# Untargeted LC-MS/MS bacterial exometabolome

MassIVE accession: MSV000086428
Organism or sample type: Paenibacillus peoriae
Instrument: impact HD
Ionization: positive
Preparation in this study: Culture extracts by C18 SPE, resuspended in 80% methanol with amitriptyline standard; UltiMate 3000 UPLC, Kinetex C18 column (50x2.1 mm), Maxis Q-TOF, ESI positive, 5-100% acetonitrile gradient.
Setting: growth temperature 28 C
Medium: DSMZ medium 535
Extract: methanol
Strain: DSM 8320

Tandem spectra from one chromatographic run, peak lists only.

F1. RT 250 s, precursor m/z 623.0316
INTENSE at m/z 623.0322 558.0148 540.0024 477.9834.
MODERATE at m/z 541.0040 475.9872 457.9750 455.9797 415.9654 413.9673 393.9604 351.9466 331.9392 289.9252.
FAINT at m/z 478.9785 353.9417 333.9356 291.9192.

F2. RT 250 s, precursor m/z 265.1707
INTENSE at m/z 265.1720 195.1214 181.1032 180.0953 179.0873 165.0706 151.0871.
MODERATE at m/z 250.1477 237.1734 196.1265 194.1142 166.1134 166.0761 165.1066 152.0951 151.0520 137.0334 125.0683 123.0514 111.0502 98.0519.
FAINT at m/z 222.1125 168.1073 164.0665 153.0672 152.0581 139.0489 137.0711 136.0735.

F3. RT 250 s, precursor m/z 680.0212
INTENSE at m/z 628.2946 616.8259 573.3107 567.2993 558.7935 528.2785 527.2784 526.2676 430.2217 420.2096 419.7134 395.2203 365.1218 363.1659 323.1569 315.1417 266.1071 244.1068 230.0899 229.1307 226.0944 212.1140 211.1184 205.0918 195.0848 183.1199 120.0401 118.0461.
MODERATE at m/z 617.3376 558.2849 468.2381 410.1957 405.7146 295.1582 198.0961 110.0291.

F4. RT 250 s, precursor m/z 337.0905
INTENSE at m/z 244.1441 147.0776 129.0633 110.0290 84.0324 70.0132.
MODERATE at m/z 313.1714 266.1424 249.1135 248.1269 226.1313 217.1074 184.0791 155.0590 139.0869 130.0475 120.0402 111.0319.
FAINT at m/z 226.1061 167.0869 83.9961.

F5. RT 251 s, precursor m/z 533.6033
INTENSE at m/z 266.1406 229.1308 227.0796 226.1313 169.0999 129.0636 116.0296 110.0292.
MODERATE at m/z 527.2422 526.2411 419.2083 417.2078 395.1985 389.2013 385.6754 377.1867 372.1855 371.6800 355.1632 327.1608 326.1559 320.1490 312.1353 274.1362 254.1245 248.1293 245.1073 244.1443 230.1363 197.1024 155.0473 136.0399 120.0386 86.0492 84.0331 70.0131.

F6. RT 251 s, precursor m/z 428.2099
INTENSE at m/z 397.1536 380.1616 366.1635 363.1673 355.2490 314.1520 302.1307 269.0885 266.1057 252.0591 235.0950 217.0925 199.0814 183.1195 166.0290 136.0389 129.0640 110.0292 101.0270 70.0132.
MODERATE at m/z 398.1617 391.1591 381.1585 380.6637 356.2560 296.1426 270.0897 262.9566 249.0751 244.1433 244.1088 207.1018 155.0594 104.9471 104.0078 83.9964.

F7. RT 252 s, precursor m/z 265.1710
INTENSE at m/z 265.1720 195.1218 181.1028 180.0950 179.0880 166.0769 165.0700 151.0518.
MODERATE at m/z 250.1454 237.1731 222.1119 196.1231 194.1127 168.1066 166.1135 165.1036 154.0876 153.1048 153.0661 152.0949 151.0887 139.0519 138.0450 137.0707 137.0334 136.0723 125.0678 123.0532 109.0335 98.0511 84.0340.
FAINT at m/z 182.1060 167.1206 140.1063 124.0623 96.0350.

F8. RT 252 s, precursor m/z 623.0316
INTENSE at m/z 623.0325 558.0142 540.0029 477.9836.
MODERATE at m/z 541.0069 475.9890 455.9810 415.9641 413.9691 393.9610 351.9454 331.9387 289.9274.
FAINT at m/z 457.9753.

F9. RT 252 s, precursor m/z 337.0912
INTENSE at m/z 244.1434 110.0291.
MODERATE at m/z 313.1710 266.1432 248.1299 240.1087 226.1321 217.1079 155.0584 147.0775 139.0860 130.0478 129.0636 120.0411 111.0319 84.0326 70.0133.
FAINT at m/z 249.1137 245.1462 231.1011.

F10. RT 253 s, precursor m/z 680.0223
INTENSE at m/z 628.3006 616.8334 567.7996 558.2856 527.2785 430.2186 419.7105 365.1241 363.1678 323.1558 266.1048 229.1298 226.0962 212.1126 205.0918 120.0408.
MODERATE at m/z 673.3425 617.3350 607.8289 573.3190 567.2974 558.7893 528.2805 468.2414 420.2111 405.7146 395.2180 315.1482 296.1451 278.1346 244.1121 230.0896 183.1192 159.0797 118.0456 110.0288.

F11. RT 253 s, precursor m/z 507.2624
INTENSE at m/z 507.2623 244.1444 229.1300 147.0765 110.0295 70.0147.
MODERATE at m/z 488.2804 471.2365 395.1984 391.2218 380.1606 377.1846 371.6775 366.1689 363.1688 298.1384 296.1402 278.1257 269.0835 266.1398 266.1047 249.1065 248.1269 245.1459 244.1132 230.1322 226.0974 217.1092 213.0937 155.0597 150.0213 129.0625 104.0093 102.0102 86.0496 84.0322.

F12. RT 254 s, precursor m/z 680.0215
INTENSE at m/z 617.3321 616.8354 558.2867 527.2807 430.2216 420.2134 419.7120 410.1942 395.2209 363.1638 323.1563 266.1054 244.1068 229.1308 226.0965 212.1152 205.0918 120.0414.
MODERATE at m/z 674.3480 673.3392 608.3286 573.3181 567.2935 558.7879 528.2844 526.2756 468.2420 420.7146 367.2220 363.6686 296.1450 295.1573 278.1318 230.0883 195.0850 110.0284.

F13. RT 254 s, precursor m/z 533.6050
INTENSE at m/z 526.2396 326.1594 266.1421 229.1312 227.0798 226.1322 155.0493 129.0641 116.0296 110.0292.
MODERATE at m/z 395.1895 389.2077 385.6790 377.1850 372.1823 371.6771 312.1411 274.1359 245.1068 244.1435 233.1063 217.1067 197.1010 183.1202 181.0670 169.1024 136.0389 127.0475 120.0409 117.0314 115.0456 102.0111 86.0493 84.0333 83.9953 70.0121.

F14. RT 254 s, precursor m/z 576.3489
INTENSE at m/z 576.3484 326.1933 314.1549 251.1295 229.1315 223.1300 211.1173 183.1193 110.0295.
MODERATE at m/z 573.3202 461.2790 439.2857 419.7143 405.7115 363.1701 327.1991 315.1601 266.1048 252.1287 244.1104 235.0969 230.1348 224.1357 217.0937 213.0991 212.1210 195.0864 185.1366 184.1244 120.0425 116.0288 115.0458 86.0495 70.0129.
FAINT at m/z 574.3214 337.0958.

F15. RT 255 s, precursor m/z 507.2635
INTENSE at m/z 507.2634 312.1360 266.1429 244.1433 147.0798 129.0651 110.0292 70.0138.
MODERATE at m/z 498.2444 492.2442 397.1533 395.1918 377.1863 372.1809 337.0907 335.1575 315.1329 296.1439 278.1402 274.1441 266.1011 245.0977 235.0972 231.1026 229.1315 226.1311 217.1060 155.0589 150.0229 136.0385 130.0489 120.0376 116.0293 102.0105 86.0492 84.0324.

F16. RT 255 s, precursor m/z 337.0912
INTENSE at m/z 244.1430 129.0632 110.0292 70.0132.
MODERATE at m/z 266.1400 248.1270 226.1330 217.1069 155.0598 147.0772 130.0481 120.0406 111.0316 84.0327.
FAINT at m/z 313.1711 245.1452 240.1076 231.0998 184.0782 168.0817.

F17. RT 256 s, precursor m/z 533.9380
INTENSE at m/z 227.0793 226.1304 169.1021 129.0644 116.0295 110.0292.
MODERATE at m/z 526.2492 420.2088 417.1740 395.1943 389.2041 371.6762 371.1944 360.1792 327.1636 326.1565 320.1481 312.1367 305.1422 266.1418 261.1063 248.1295 245.1051 235.0904 229.1318 228.0820 217.1067 197.1011 181.1044 181.0667 136.0379 120.0418 86.0492 84.0316 83.9963 70.0128.

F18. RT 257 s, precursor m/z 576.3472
INTENSE at m/z 326.1914 314.1545 251.1297 229.1311 223.1317 217.0939 211.1183 183.1194 178.1044 116.0296 110.0298 70.0136.
MODERATE at m/z 576.3469 461.2871 363.1661 337.0923 327.1962 315.1634 296.1451 266.1069 252.1327 244.1092 235.0933 226.0950 224.1339 212.1214 207.1014 195.0816 185.1367 184.1232 155.0567 138.0298 120.0415 86.0498 83.9954 72.0287.

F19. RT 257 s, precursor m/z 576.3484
INTENSE at m/z 576.3478 326.1925 314.1571 251.1297 229.1302 223.1304 211.1186 183.1196 178.1027 116.0299 110.0284 70.0134.
MODERATE at m/z 461.2850 433.2860 363.1665 327.1964 315.1516 266.1061 252.1313 244.1072 235.0956 226.0944 224.1328 217.0948 213.1338 212.1183 207.0953 206.1010 199.0786 185.1345 184.1222 155.0570 138.0276 129.0648 120.0409 86.0479.

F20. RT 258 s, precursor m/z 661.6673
INTENSE at m/z 341.1698 244.1072.
MODERATE at m/z 659.3430 624.3087 573.3129 533.7672 489.2336 488.2361 485.7347 485.2357 428.6895 397.1527 396.2146 395.2191 380.1566 377.2089 363.1632 344.1711 342.1691 296.1442 278.1322 269.0869 245.0911 235.0967 229.1283 195.0860 120.0412 86.0505 70.0137.
FAINT at m/z 659.8508 343.1702 261.1072 252.0571 147.0408 129.0625 126.0166.

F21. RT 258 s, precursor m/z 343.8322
INTENSE at m/z 251.1282 229.1318 223.1320 214.1046 129.0636 110.0292 70.0128.
MODERATE at m/z 341.1725 330.1767 313.1734 311.1665 252.1299 244.1432 240.1089 224.1325 217.1078 197.0759 186.1042 184.0779 178.1040 169.0782 163.0406 147.0768 142.0599 138.0294 130.0507 127.0471 120.0401 86.0495 84.0328.
FAINT at m/z 274.1340 226.0988 221.1196 157.0752 115.0450 83.9949.

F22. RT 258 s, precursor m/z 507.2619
INTENSE at m/z 507.2615 266.1402 244.1430 226.1312 147.0777 129.0645 110.0290 70.0126.
MODERATE at m/z 498.2496 488.2849 486.2439 485.2471 397.1631 396.1955 395.1978 377.1873 371.6747 366.1678 363.1690 296.1501 274.1386 269.0856 261.0702 245.1428 231.0981 229.1303 226.0950 217.1047 201.0975 155.0618 150.0254 120.0405 116.0293 115.0469 111.0344 84.0319.

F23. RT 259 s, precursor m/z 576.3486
INTENSE at m/z 326.1921 314.1554 251.1291 229.1302 223.1313 211.1192 183.1199 110.0289.
MODERATE at m/z 576.3481 461.2794 363.1636 327.1934 278.1330 266.1049 252.1315 235.0994 234.0984 230.1315 227.0757 224.1337 217.0939 212.1214 207.1030 187.0796 184.1247 178.1045 155.0602 138.0270 129.0645 120.0403 116.0303 86.0495 83.9954 70.0133.
FAINT at m/z 339.1886 213.0987.

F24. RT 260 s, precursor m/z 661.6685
INTENSE at m/z 342.1720 341.1686 244.1073.
MODERATE at m/z 659.3363 658.3772 632.8189 624.3102 623.8149 527.2646 526.2621 485.7378 485.2426 428.6884 397.1587 395.2187 380.1608 344.1693 296.1502 278.1317 269.0850 253.1071 245.0932 230.0933 229.1299 227.0804 226.0965 217.1060 211.1168 147.0412 120.0399 104.0088 86.0482.
FAINT at m/z 363.1690 326.2115 173.0953 72.0297.

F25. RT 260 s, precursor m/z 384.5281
INTENSE at m/z 363.1675 266.1063 259.1167 235.0954 217.0946 183.1194 155.0571 129.0643 110.0295 83.9960 70.0136.
MODERATE at m/z 364.1740 346.1541 315.1346 302.1502 301.1412 296.1412 267.1119 249.0771 244.1439 244.1084 231.1044 227.0779 226.1338 218.0964 215.1148 207.0974 199.0825 181.0671 156.0615 136.0409 130.0118 120.0399 102.0107 101.0268 86.0478.

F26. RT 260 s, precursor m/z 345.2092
INTENSE at m/z 251.1295 229.1313 223.1306 214.1044 110.0289 70.0129.
MODERATE at m/z 330.1762 288.1374 266.1367 252.1329 245.1516 244.1459 224.1343 217.1091 197.0755 186.1042 184.1191 183.1192 178.1019 169.0767 163.0428 155.0554 147.0771 142.0623 138.0288 130.0458 129.0637 127.0463 116.0289 115.0455 112.0448 104.9494 86.0491 84.0324.
FAINT at m/z 120.0387 104.9902.

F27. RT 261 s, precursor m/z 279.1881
INTENSE at m/z 279.1885 237.1357 236.1282 209.1391 195.1212 179.0890 167.0854 166.0773 165.0710 153.0679 151.0520.
MODERATE at m/z 251.1910 233.1089 221.1051 210.1405 208.1334 194.1132 193.1064 191.0598 180.1325 180.0937 176.9589 168.0925 152.0609 150.0440 138.0747 137.0683 137.0339 136.0386 123.0537 116.9442 110.0302 98.9305 98.0519 70.0145.
FAINT at m/z 152.9727.

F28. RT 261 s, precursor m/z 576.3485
INTENSE at m/z 576.3527 326.1918 251.1294 229.1304 223.1313 217.0932 211.1178 183.1204 116.0301 110.0293 70.0132.
MODERATE at m/z 574.3271 573.3143 461.2850 439.2806 363.1696 315.1547 314.1575 266.1057 252.1302 235.0981 226.0942 224.1327 213.0973 212.1227 206.1013 185.1363 184.1238 181.0673 178.1060 155.0542 129.0633 120.0402 101.0256 86.0475 84.0342.

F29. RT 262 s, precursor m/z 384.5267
INTENSE at m/z 363.1683 266.1052 235.0997 217.0930 155.0593 110.0290 101.0266 83.9949 70.0135.
MODERATE at m/z 380.2073 364.1667 363.6684 346.1425 345.1533 341.1381 330.1818 315.1426 301.1437 296.1451 259.1145 252.1234 245.1045 244.1423 237.1049 231.1001 215.1173 207.0973 202.0823 199.0809 195.0838 183.1186 166.0251 129.0624 102.0093 86.0488 84.0322.

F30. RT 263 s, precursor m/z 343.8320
INTENSE at m/z 251.1289 244.1445 229.1318 223.1315 214.1045 110.0289 70.0124.
MODERATE at m/z 341.1693 274.1347 266.1390 252.1297 240.1073 235.0980 217.1077 213.0615 211.1213 197.0764 183.1185 178.1024 166.0270 163.0388 147.0794 130.0497 129.0636 120.0403 112.0439 86.0476 84.0319 71.0157.
FAINT at m/z 323.1622 245.1104 233.1151 226.1007 157.0762 155.0555 104.9888.

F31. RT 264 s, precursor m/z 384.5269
INTENSE at m/z 363.1649 315.1382 302.1548 266.1053 259.1149 237.1058 235.0971 110.0285.
MODERATE at m/z 364.1727 358.1547 345.1542 340.1616 314.1550 306.1208 296.1445 254.1293 251.1198 249.0763 244.1047 231.1011 217.0958 215.1117 211.1205 207.0993 199.0816 183.1191 183.0808 155.0558 129.0636 120.0392 116.0298 102.0091 101.0272 86.0482 83.9965 70.0129.

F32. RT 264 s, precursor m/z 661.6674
INTENSE at m/z 341.1697 244.1086 147.0410.
MODERATE at m/z 633.3179 632.8197 631.2779 624.3293 623.8164 609.3331 533.7643 527.2719 526.2635 485.2387 471.2296 397.1577 395.2157 380.1588 377.2094 367.2273 342.1733 337.0963 324.1432 323.1546 296.1427 278.1300 269.0910 245.1060 229.1278 199.0785 195.0832 183.1241 171.0840 167.0831 120.0407 110.0284 70.0152.

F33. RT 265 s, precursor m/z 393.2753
INTENSE at m/z 377.2525 376.2492.
MODERATE at m/z 302.1704 293.1702 292.1851.
FAINT at m/z 209.1022.

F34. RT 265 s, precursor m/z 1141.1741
INTENSE at m/z 820.4303 400.2507 393.2761 376.2484 287.1571.
MODERATE at m/z 1094.6957 821.4282 692.3956 691.3871 563.3228 441.3018 421.1605 401.2544 398.2303 394.2721 377.2496 344.1746 259.1616 230.0889.
FAINT at m/z 898.5656 535.3211 324.2147 288.1519.

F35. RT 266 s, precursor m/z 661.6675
INTENSE at m/z 398.2337 376.2501 342.1717 341.1665 245.0966 244.1069 120.0398.
MODERATE at m/z 659.3370 645.3381 633.3161 632.8229 624.3221 623.8092 534.2680 533.7668 526.2651 491.2415 486.2305 485.2375 399.2378 397.1606 395.2151 380.1665 363.1671 344.1690 336.1391 314.1486 296.1422 278.1301 269.0874 246.1090 229.1313 211.1172 195.0851 147.0399 110.0294.

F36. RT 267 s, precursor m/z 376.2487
INTENSE at m/z 376.2485 302.1696 292.1850.
MODERATE at m/z 293.1717 275.1564 218.1031 209.1025.
FAINT at m/z 358.2400 343.2075 303.1729 294.1724 276.1574 274.1730 219.0905 210.1023 208.1174 126.0152 125.0308 110.0294 70.0129.

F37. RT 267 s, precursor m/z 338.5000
INTENSE at m/z 266.1421 244.1436 217.1081 147.0774 130.0474 129.0634 110.0291 70.0131.
MODERATE at m/z 336.1070 313.1724 274.1339 249.1173 248.1291 245.1472 245.1085 240.1057 226.1302 226.1042 203.0924 184.0796 155.0595 139.0868 120.0404 111.0312 104.0088 96.0365 84.0330.
FAINT at m/z 182.0806 175.0726 167.0870 161.0722 102.0102.

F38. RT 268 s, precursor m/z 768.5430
INTENSE at m/z 398.2308 377.2502 376.2482.
MODERATE at m/z 473.2688 399.2382 393.2749 296.1405 295.1221 244.1083 215.1098 211.1175 183.1203 120.0409.
FAINT at m/z 394.2618 367.2187 331.1432 314.1533 266.1030 227.0826.

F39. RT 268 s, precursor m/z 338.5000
INTENSE at m/z 244.1435 147.0780 129.0638 110.0291 84.0327 70.0132.
MODERATE at m/z 336.1074 313.1689 296.1439 274.1346 266.1414 248.1310 245.1072 240.1057 226.1312 226.1039 217.1093 184.0796 182.0805 155.0591 139.0865 130.0485 120.0409 111.0302 102.0107 92.9992.
FAINT at m/z 298.1383 249.1123 245.1476 231.1006 203.0901 168.0825 148.0786 83.9959.

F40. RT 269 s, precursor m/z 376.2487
INTENSE at m/z 376.2490 302.1703 292.1841.
MODERATE at m/z 293.1717 275.1566 218.1048 209.1020 208.1172.
FAINT at m/z 358.2364 304.1736 303.1770 294.1743 292.9681 276.1633 248.1258 244.1465 231.1014 223.1330 217.1076 212.0836 210.0848 191.0896 168.0565 167.0492 166.0715 147.0809 138.0184 130.0472 129.0640 126.0159 125.0341 116.0296 110.0290 98.9301 84.0338 70.0142.
